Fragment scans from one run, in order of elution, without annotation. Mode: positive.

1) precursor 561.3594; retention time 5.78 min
524.3394=43, 524.8386=38, 525.3473=317, 525.8486=220, 526.3465=61, 526.8508=27
558.3573=34, 559.3611=52, 559.5149=22, 561.3583=1000

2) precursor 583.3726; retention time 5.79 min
117.0270=12, 519.2581=66, 520.2625=14, 546.3533=14, 554.3696=204, 554.8715=86
555.3701=14, 558.0173=16, 580.3453=10, 583.3725=1000

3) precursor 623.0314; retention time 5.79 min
393.9628=241, 413.9703=147, 415.9666=175, 455.9822=211, 475.9892=245, 477.9851=379
540.0035=1000, 558.0145=332, 620.4033=145, 623.0312=707

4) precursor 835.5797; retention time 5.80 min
835.5792=1000

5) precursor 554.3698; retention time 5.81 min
117.0643=6, 552.6735=7, 554.3687=1000

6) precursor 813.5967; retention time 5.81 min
99.0509=287, 115.0478=156, 117.0636=139, 157.0990=1000, 158.1042=151, 175.1122=65
215.1464=90, 781.5190=84, 782.0120=64, 810.5292=81

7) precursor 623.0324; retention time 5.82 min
331.9442=120, 393.9633=224, 413.9723=121, 415.9650=119, 455.9832=195, 475.9889=180
477.9856=365, 540.0037=1000, 558.0137=317, 623.0318=729

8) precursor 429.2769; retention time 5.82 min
104.9631=22, 408.2504=21, 427.2958=20, 429.2768=1000

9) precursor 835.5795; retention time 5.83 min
835.5794=1000

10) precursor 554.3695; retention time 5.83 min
553.3428=20, 553.8473=9, 554.3696=1000

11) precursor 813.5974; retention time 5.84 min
99.0516=250, 115.0474=261, 117.0647=117, 157.0998=1000, 158.1038=162, 215.1490=57
519.2607=58, 809.5643=64, 810.5430=89, 811.0372=73

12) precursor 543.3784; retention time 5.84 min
99.0504=257, 117.0644=1000, 175.1103=912, 313.1848=420, 331.2003=520, 389.2461=745
447.2860=753, 487.3195=236, 505.3364=390, 525.3226=288

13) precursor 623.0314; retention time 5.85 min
331.9445=107, 393.9629=222, 413.9706=182, 415.9666=131, 455.9822=183, 475.9891=224
477.9846=351, 540.0032=1000, 558.0156=345, 623.0314=784

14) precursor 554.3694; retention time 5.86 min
553.3525=19, 553.8542=8, 554.3690=1000

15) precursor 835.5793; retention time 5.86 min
833.5617=9, 835.5797=1000

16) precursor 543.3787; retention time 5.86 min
117.0641=957, 175.1125=530, 255.1398=328, 371.2297=349, 389.2447=892, 390.2475=256
447.2887=1000, 502.3241=655, 502.8267=374, 505.3282=436

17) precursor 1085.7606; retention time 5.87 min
1083.7467=15, 1085.7592=1000

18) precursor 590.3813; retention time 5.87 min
519.2607=42, 554.3697=843, 554.8714=517, 555.3737=169, 555.8727=36, 590.3810=1000

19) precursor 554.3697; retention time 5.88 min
553.3598=34, 553.8636=16, 554.3690=1000

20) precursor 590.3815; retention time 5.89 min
519.2578=35, 554.3690=816, 554.8718=420, 555.3727=160, 590.3801=1000

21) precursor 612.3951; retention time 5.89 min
117.0287=10, 371.1934=7, 554.3698=16, 568.3653=8, 576.3799=10, 583.3927=48
583.8900=23, 584.3915=11, 609.3532=9, 612.3948=1000

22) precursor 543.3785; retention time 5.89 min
117.0637=932, 175.1124=741, 256.2473=409, 313.1894=416, 371.2299=367, 389.2456=588
447.2899=1000, 502.3229=628, 502.8262=383, 505.3307=482

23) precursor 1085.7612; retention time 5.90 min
271.1019=5, 753.4772=6, 1083.7446=58, 1085.7601=1000

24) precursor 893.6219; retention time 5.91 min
893.6215=1000

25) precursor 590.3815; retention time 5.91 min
519.2586=42, 553.3580=36, 554.3688=651, 554.8694=370, 555.3735=146, 555.8727=30
588.3821=61, 590.3809=1000

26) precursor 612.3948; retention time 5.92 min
117.0280=15, 117.0636=10, 575.3675=9, 576.3809=13, 583.3903=136, 583.8933=67
584.3926=22, 586.7087=10, 609.3445=8, 612.3937=1000

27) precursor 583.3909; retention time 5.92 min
117.0643=5, 519.2593=11, 553.3603=9, 554.3680=35, 554.8696=14, 583.3914=1000

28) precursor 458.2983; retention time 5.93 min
104.9661=9, 172.9595=9, 254.9643=5, 437.2770=14, 437.7712=7, 458.2975=1000

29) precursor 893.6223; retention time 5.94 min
893.6217=1000

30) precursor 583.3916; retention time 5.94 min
553.3618=6, 554.3726=8, 583.3909=1000

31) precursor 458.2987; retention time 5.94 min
104.9633=6, 172.9586=6, 437.2773=15, 437.7778=8, 438.2778=6, 458.2981=1000

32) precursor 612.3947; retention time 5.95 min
575.3681=53, 575.8773=45, 583.3907=984, 583.8926=472, 584.3970=89, 612.3937=1000

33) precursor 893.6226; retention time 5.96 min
893.6223=1000

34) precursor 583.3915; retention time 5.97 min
582.3667=18, 582.8684=11, 583.3911=1000

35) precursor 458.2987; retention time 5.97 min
172.9579=7, 437.2726=12, 437.7755=9, 438.2773=5, 458.2982=1000

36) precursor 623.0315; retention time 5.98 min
475.9900=216, 477.9851=333, 540.0037=1000, 558.0145=310, 583.3918=525, 583.8922=428
619.4036=229, 619.9034=528, 620.4043=233, 623.0306=641

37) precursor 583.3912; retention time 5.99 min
582.3727=18, 582.8747=7, 583.3909=1000

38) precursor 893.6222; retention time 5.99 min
893.6221=1000

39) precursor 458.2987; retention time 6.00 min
172.9580=5, 437.2735=18, 437.7734=8, 458.2979=1000

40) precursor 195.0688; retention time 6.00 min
83.0290=44, 109.0111=72, 110.0438=151, 123.0168=139, 138.0415=1000, 195.0686=308

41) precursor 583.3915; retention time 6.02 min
117.0650=6, 583.3912=1000

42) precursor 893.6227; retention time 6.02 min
891.6059=13, 893.6219=1000

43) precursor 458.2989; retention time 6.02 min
104.9635=12, 172.9585=20, 184.8677=6, 186.9745=8, 228.9665=7, 437.2679=8
458.2981=1000

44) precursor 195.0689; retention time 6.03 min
83.0290=75, 109.0119=41, 110.0438=209, 123.0158=101, 138.0414=1000, 195.0684=252

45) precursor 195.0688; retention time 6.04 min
83.0288=60, 109.0114=66, 110.0435=256, 123.0164=155, 138.0419=1000, 195.0689=186

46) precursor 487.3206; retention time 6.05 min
458.2975=8, 466.2957=12, 467.3048=6, 487.3200=1000

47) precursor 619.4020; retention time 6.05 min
393.9617=71, 475.9885=91, 477.9862=180, 540.0034=580, 558.0155=146, 583.3915=818
583.8923=466, 584.3926=179, 617.4052=80, 619.4023=1000

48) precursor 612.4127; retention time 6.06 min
131.0455=6, 575.3716=6, 575.8741=6, 582.3857=11, 582.8871=8, 583.3900=69
583.8909=34, 584.3915=6, 610.7018=8, 612.4125=1000

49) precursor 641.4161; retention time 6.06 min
117.0284=12, 228.9653=13, 583.3923=16, 604.3938=28, 604.8981=11, 612.4106=207
612.9121=119, 613.4230=35, 639.4183=26, 641.4167=1000

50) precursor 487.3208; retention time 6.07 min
157.0997=6, 466.2995=17, 466.8002=8, 487.3202=1000

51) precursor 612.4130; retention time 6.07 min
117.0646=6, 582.3874=6, 583.3889=20, 583.8938=10, 612.4124=1000

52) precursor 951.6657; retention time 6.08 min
951.6649=1000

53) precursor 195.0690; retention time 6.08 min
83.0291=82, 109.0110=60, 110.0441=216, 123.0175=150, 138.0416=1000, 139.0442=42
195.0687=270

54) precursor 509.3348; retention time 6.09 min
104.9633=7, 128.9288=6, 184.8683=9, 256.2490=20, 283.2471=11, 467.3657=6
488.3096=11, 488.8055=25, 509.3341=1000

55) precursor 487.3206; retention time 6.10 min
157.0997=5, 466.2973=17, 466.7968=9, 487.3201=1000

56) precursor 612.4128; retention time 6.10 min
611.3882=19, 611.8918=11, 612.4123=1000

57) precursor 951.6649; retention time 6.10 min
951.6644=1000

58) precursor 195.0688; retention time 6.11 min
83.0288=87, 110.0437=239, 123.0160=178, 138.0417=1000, 139.0437=55, 195.0685=307

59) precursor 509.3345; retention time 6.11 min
257.2532=9, 283.2459=17, 488.3106=30, 488.8084=24, 498.3082=12, 506.3295=11
509.3340=1000

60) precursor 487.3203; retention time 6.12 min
466.2964=15, 466.7968=8, 487.3199=1000

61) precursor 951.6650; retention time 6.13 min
951.6640=1000

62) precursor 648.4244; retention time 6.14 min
612.4122=1000, 612.9129=609, 613.4159=225, 613.9142=56, 648.4235=834

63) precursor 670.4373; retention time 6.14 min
195.0692=21, 519.2581=14, 612.4180=17, 612.9158=16, 626.4112=19, 626.9133=13
634.4252=39, 634.9297=26, 641.4372=24, 670.4367=1000

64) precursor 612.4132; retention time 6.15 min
582.3855=6, 612.4128=1000

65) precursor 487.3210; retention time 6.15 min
466.2976=15, 466.7972=10, 487.3201=1000

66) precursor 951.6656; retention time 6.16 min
949.6467=10, 951.6639=1000

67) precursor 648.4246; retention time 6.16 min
612.4130=1000, 612.9145=691, 613.4155=242, 613.9186=46, 646.4261=70, 648.4236=924

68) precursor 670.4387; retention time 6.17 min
117.0287=16, 195.0690=26, 487.3146=15, 519.2578=16, 612.4135=24, 634.4245=17
641.4324=61, 641.9357=39, 668.4343=18, 670.4377=1000

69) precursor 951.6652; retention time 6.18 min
949.6472=25, 951.6644=1000

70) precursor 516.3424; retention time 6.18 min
123.0898=7, 214.9488=5, 301.2007=6, 487.3193=31, 487.8214=5, 495.3185=20
495.8156=11, 516.3421=1000

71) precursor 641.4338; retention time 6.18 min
604.3952=9, 604.8965=10, 611.3987=15, 611.9069=9, 612.4119=141, 612.9141=76
613.4136=19, 616.3955=7, 641.4336=1000

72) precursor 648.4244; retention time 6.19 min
301.1999=50, 611.4021=93, 611.9061=46, 612.4128=983, 612.9144=649, 613.4168=285
613.9147=56, 646.4255=73, 648.4237=1000

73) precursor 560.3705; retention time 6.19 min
301.2008=68, 302.2041=18, 516.3419=198, 516.8426=142, 517.3450=43, 556.8379=18
557.3509=50, 557.6942=19, 557.8420=17, 560.3694=1000

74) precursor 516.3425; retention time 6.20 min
495.3170=17, 495.8211=9, 516.3417=1000

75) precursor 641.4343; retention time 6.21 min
117.0647=8, 611.4025=10, 612.4131=33, 612.9130=16, 641.4338=1000

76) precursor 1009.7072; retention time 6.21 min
1009.7064=1000

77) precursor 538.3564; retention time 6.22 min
225.0266=6, 256.2528=9, 282.2614=7, 355.0624=11, 363.1618=6, 497.2780=12
517.3299=9, 517.8385=9, 527.3281=9, 538.3558=1000

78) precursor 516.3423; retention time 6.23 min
495.3198=15, 495.8194=7, 516.3417=1000

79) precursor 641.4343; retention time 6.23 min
611.4058=5, 612.4096=5, 641.4340=1000

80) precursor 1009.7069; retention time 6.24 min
1009.7068=1000

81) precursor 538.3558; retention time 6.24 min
95.0577=6, 184.8676=6, 282.2649=9, 497.2744=12, 516.3447=9, 517.3397=13
517.8337=8, 527.3303=12, 527.8364=7, 538.3553=1000

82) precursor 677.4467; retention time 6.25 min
641.4344=1000, 641.9355=679, 642.4378=266, 642.9393=67, 677.4453=779

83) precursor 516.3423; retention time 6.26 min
495.3183=16, 495.8195=10, 516.3417=1000

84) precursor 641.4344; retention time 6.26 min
611.4076=6, 641.4344=1000

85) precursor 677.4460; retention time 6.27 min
641.4337=1000, 641.9355=719, 642.4380=255, 642.9383=79, 677.4456=715

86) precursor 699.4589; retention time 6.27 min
117.0280=19, 641.4343=31, 641.9323=18, 655.4333=19, 663.4467=45, 663.9500=31
670.9588=24, 696.0801=18, 696.4277=17, 699.4597=1000

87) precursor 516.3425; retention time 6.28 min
495.3181=15, 495.8199=11, 516.3420=1000

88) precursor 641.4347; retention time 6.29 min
611.4073=6, 641.4343=1000

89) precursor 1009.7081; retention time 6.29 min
1007.6868=9, 1009.7068=1000

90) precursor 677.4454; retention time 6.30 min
641.4346=1000, 641.9366=656, 642.4373=269, 642.9375=87, 675.4479=63, 677.4460=724

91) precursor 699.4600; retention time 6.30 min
117.0281=18, 162.0558=25, 641.4357=33, 663.4451=31, 663.9468=30, 670.4560=104
670.9583=73, 674.4323=22, 696.4274=20, 699.4589=1000

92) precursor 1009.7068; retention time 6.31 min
1007.6889=19, 1009.7074=1000

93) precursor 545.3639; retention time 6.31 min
516.3416=60, 516.8426=19, 524.3375=13, 524.8407=10, 545.3637=1000

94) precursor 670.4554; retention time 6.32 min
175.1116=8, 519.2543=6, 633.4214=17, 633.9229=10, 640.4261=14, 640.9238=7
641.4338=134, 641.9358=68, 642.4379=20, 670.4553=1000

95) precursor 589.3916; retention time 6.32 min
516.3429=64, 516.8417=36, 519.2574=41, 545.3635=204, 545.8645=154, 546.3664=57
585.8625=39, 586.3655=65, 587.5485=31, 589.3909=1000

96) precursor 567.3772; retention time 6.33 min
214.9511=7, 546.3467=10, 546.8525=5, 556.8599=6, 564.6022=7, 567.3766=1000

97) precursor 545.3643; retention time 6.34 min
516.3421=7, 524.3398=14, 524.8412=8, 545.3639=1000

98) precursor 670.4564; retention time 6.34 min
640.4243=9, 640.9291=7, 641.4343=34, 641.9366=16, 670.4556=1000

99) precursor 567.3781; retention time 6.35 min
157.1022=7, 546.3527=19, 546.8569=11, 556.3570=15, 556.8583=7, 567.3769=1000

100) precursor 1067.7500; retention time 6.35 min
1067.7495=1000

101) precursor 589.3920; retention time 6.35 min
519.2556=46, 545.3644=829, 545.8644=623, 546.3665=230, 546.8662=65, 586.0422=67
586.3751=75, 586.7058=61, 587.5482=54, 589.3905=1000

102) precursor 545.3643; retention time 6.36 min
524.3408=13, 524.8409=9, 545.3640=1000

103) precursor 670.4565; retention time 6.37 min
640.4254=5, 641.4344=6, 670.4561=1000

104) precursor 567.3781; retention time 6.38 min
214.9511=12, 284.2834=5, 545.3654=10, 546.3578=5, 546.8574=6, 556.3544=32
556.8616=14, 567.3770=1000

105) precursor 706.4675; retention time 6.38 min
670.4559=1000, 670.9568=754, 671.4583=285, 671.9606=84, 704.4652=40, 706.4667=821

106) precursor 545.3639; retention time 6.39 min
524.3400=15, 524.8422=9, 545.3639=1000

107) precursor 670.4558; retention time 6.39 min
640.4269=6, 670.4559=1000

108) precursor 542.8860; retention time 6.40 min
99.0521=70, 157.0993=166, 215.1454=48, 429.2785=53, 524.3405=1000, 524.8409=496
525.3447=88, 525.8445=98, 539.8671=48, 540.5322=78

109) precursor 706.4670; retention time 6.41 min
670.4561=1000, 670.9583=786, 671.4612=294, 671.9598=75, 704.4700=41, 706.4668=627

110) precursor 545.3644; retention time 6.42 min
524.3398=15, 524.8431=10, 545.3640=1000

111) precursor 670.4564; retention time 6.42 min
640.4265=7, 670.4559=1000

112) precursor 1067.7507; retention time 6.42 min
1065.7379=10, 1067.7500=1000

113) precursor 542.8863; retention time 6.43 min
115.0491=50, 157.1015=116, 371.2330=75, 524.3403=1000, 524.8414=546, 525.3434=192
525.8441=65, 540.3647=48, 540.5320=46

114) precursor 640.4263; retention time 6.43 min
545.3665=28, 545.8627=21, 574.3864=55, 574.8870=30, 596.4016=45, 596.9005=28
597.3993=17, 620.0679=17, 637.3977=21, 640.4255=1000

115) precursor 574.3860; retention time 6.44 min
545.3639=84, 545.8655=43, 546.3657=8, 553.3628=13, 553.8631=8, 571.3624=9
571.7007=6, 572.0336=6, 574.3855=1000

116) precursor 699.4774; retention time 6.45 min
662.4388=13, 662.9425=13, 669.4467=9, 669.9521=11, 670.4553=191, 670.9583=97
671.4579=36, 699.4772=1000

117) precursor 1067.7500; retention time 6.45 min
157.0990=7, 1065.7361=19, 1067.7498=1000

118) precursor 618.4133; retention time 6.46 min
477.9858=65, 540.0039=177, 545.3650=91, 545.8640=67, 558.0152=53, 574.3851=272
574.8881=161, 575.3874=67, 615.5782=33, 618.4130=1000

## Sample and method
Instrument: impact HD
Run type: medium control
Material: bacterial culture extract
Medium: Nutrient Broth
Time: 48 h
Study: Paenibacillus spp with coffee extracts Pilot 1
